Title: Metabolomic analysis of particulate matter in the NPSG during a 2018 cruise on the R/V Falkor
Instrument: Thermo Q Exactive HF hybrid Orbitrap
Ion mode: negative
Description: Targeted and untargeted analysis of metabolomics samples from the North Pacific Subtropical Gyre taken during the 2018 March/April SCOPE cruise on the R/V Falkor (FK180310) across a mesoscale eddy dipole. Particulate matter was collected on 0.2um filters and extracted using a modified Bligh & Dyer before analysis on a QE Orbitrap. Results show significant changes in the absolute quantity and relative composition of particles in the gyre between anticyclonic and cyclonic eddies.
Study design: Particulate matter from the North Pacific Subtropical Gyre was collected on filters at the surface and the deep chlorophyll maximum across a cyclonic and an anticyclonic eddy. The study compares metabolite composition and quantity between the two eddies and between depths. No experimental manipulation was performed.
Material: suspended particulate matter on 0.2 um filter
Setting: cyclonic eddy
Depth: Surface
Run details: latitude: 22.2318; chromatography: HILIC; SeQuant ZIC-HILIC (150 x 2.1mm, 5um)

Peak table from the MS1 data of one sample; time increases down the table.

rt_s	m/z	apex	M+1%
28	205.108	1.3e5	-
30	347.172	3.5e5	-
30	278.133	2.0e5	-
30	405.214	1.4e5	-
31	87.008	5.7e5	-
31	61.017	2.8e5	-
31	389.182	1.8e5	-
31	349.187	1.6e5	-
31	231.123	1.3e5	-
31	166.050	1.3e5	-
31	287.150	1.2e5	-
31	293.161	1.1e5	-
33	345.156	1.4e5	-
33	134.960	1.2e5	-
33	189.113	1.1e5	-
33	283.119	1.1e5	-
34	227.400	2.0e5	-
34	173.082	1.8e5	-
34	227.201	1.4e5	-
34	111.019	1.3e5	-
35	290.133	1.5e5	-
35	99.019	1.2e5	-
36	60.947	3.6e5	-
36	61.036	2.9e5	-
36	75.993	1.6e5	-
36	125.060	1.3e5	-
36	259.936	1.1e5	-
37	111.055	2.2e5	-
37	61.010	2.1e5	-
37	133.051	1.5e5	-
37	299.114	1.1e5	-
37	359.172	1.1e5	-
38	91.029	6.4e5	-
38	121.051	3.7e5	-
38	92.024	3.5e5	-
38	107.043	3.1e5	-
38	134.035	3.0e5	-
38	95.024	2.4e5	-
38	114.019	1.9e5	-
38	61.004	1.7e5	-
39	129.018	3.5e5	-
40	135.970	6.1e5	-
40	245.139	2.1e5	-
40	257.140	1.7e5	-
40	363.166	1.7e5	-
40	89.023	1.6e5	-
40	403.198	1.2e5	-
43	231.124	1.2e5	-
43	123.044	1.2e5	-
43	139.075	9.1e4	-
44	227.396	2.1e5	-
44	329.161	1.7e5	-
44	260.122	1.6e5	-
44	158.008	1.1e5	-
47	118.040	2.8e5	-
47	133.051	2.5e5	-
47	131.035	2.5e5	-
47	217.071	2.0e5	-
47	101.034	1.9e5	-
47	122.035	1.7e5	-
47	199.134	1.4e5	-
48	389.218	1.3e5	-
48	433.245	9.7e4	-
49	293.161	1.4e5	-
50	227.392	2.3e5	-
50	205.108	1.4e5	-
50	124.998	1.3e5	-
51	277.166	2.1e5	-
51	239.140	1.6e5	-
51	61.005	1.4e5	-
51	299.114	1.3e5	-
51	89.023	1.2e5	-
52	200.173	1.6e5	-
52	71.013	1.3e5	-
53	261.098	1.5e5	-
53	361.151	1.1e5	-
53	77.968	1.0e5	-
53	188.939	9.6e4	-
54	391.198	2.6e5	-
54	115.003	9.6e4	-
55	113.060	2.2e5	-
55	60.974	1.9e5	-
55	125.035	1.3e5	-
55	74.024	1.3e5	-
56	84.008	1.9e5	-
57	247.082	1.6e5	-
58	365.182	1.4e5	-
58	132.983	1.2e5	-
59	61.010	1.7e5	-
59	169.086	1.2e5	-
59	343.176	1.0e5	-
59	151.039	8.5e4	-
61	331.140	1.6e5	-
61	139.075	1.0e5	-
62	195.905	9.9e4	-
63	114.019	2.4e5	-
63	285.135	1.7e5	-
63	60.869	5.8e5	-
63	227.388	2.3e5	-
63	299.150	1.6e5	-
63	119.034	1.4e5	-
63	206.075	1.0e5	-
64	61.002	5.7e5	-
64	95.024	1.8e5	-
64	393.213	1.2e5	-
64	213.089	9.5e4	-
65	125.060	1.2e5	-
65	123.044	1.0e5	-
66	120.056	6.2e5	-
66	114.935	5.4e5	-
66	171.067	4.9e5	-
66	105.045	4.8e5	-
66	148.051	3.9e5	-
66	133.051	3.0e5	-
66	122.035	2.8e5	-
66	198.078	2.5e5	-
66	172.062	1.6e5	-
66	85.998	1.5e5	-
66	225.089	1.3e5	-
68	92.024	6.0e5	-
68	65.013	5.3e5	-
68	123.055	5.1e5	-
68	134.035	5.0e5	-
68	82.029	5.0e5	-
68	68.013	4.9e5	-
68	130.040	4.6e5	-
68	131.035	4.5e5	-
68	121.051	4.3e5	-
68	81.045	4.2e5	-
68	136.051	4.1e5	-
68	150.066	4.1e5	-
68	65.997	4.0e5	-
68	186.078	3.7e5	-
68	98.024	3.1e5	-
68	147.067	3.0e5	-
68	124.051	3.0e5	-
68	138.066	2.9e5	-
68	111.055	2.7e5	-
68	146.071	2.5e5	-
68	162.066	2.4e5	-
68	99.019	2.0e5	-
68	144.056	2.0e5	-
68	108.019	1.8e5	-
68	108.056	1.6e5	-
68	111.019	1.5e5	-
68	125.035	1.4e5	-
68	121.040	1.4e5	-
68	96.056	1.2e5	-
68	97.040	1.2e5	-
68	249.098	1.1e5	-
68	197.082	1.0e5	-
68	133.040	8.3e4	-
70	231.124	1.2e5	-
70	299.114	1.2e5	-
72	115.003	1.5e5	-
72	158.008	1.3e5	-
72	261.098	1.2e5	-
73	325.185	1.3e5	-
73	105.935	1.0e5	-
73	203.056	1.0e5	-
74	118.040	3.8e5	-
74	393.214	1.3e5	-
75	60.974	1.8e5	-
75	247.082	1.1e5	-
75	123.044	9.5e4	-
75	61.004	1.5e5	-
75	205.159	1.1e5	-
76	156.942	1.4e5	-
76	78.918	1.4e5	-
76	60.979	1.3e5	-
77	200.173	1.4e5	-
78	363.166	2.0e5	-
78	137.035	1.1e5	-
79	114.935	6.0e5	-
79	61.017	2.3e5	-
79	166.956	8.7e4	-
80	336.328	1.4e5	-
82	134.960	1.7e5	-
82	231.124	1.3e5	-
82	365.182	1.1e5	-
82	117.091	1.0e5	-
83	125.060	1.1e5	-
85	247.082	1.3e5	-
86	129.018	3.2e5	-
86	114.935	6.6e5	-
86	227.385	1.9e5	-
86	359.171	1.4e5	-
86	60.016	1.3e5	-
86	96.056	1.0e5	-
87	60.869	5.8e5	-
87	297.153	4.6e5	-
87	111.055	2.9e5	-
87	146.071	1.3e5	-
87	206.075	1.1e5	-
88	257.939	3.7e5	-
88	100.039	1.4e5	-
88	153.091	1.4e5	-
88	78.918	1.3e5	-
88	229.072	1.0e5	-
88	125.899	8.7e4	-
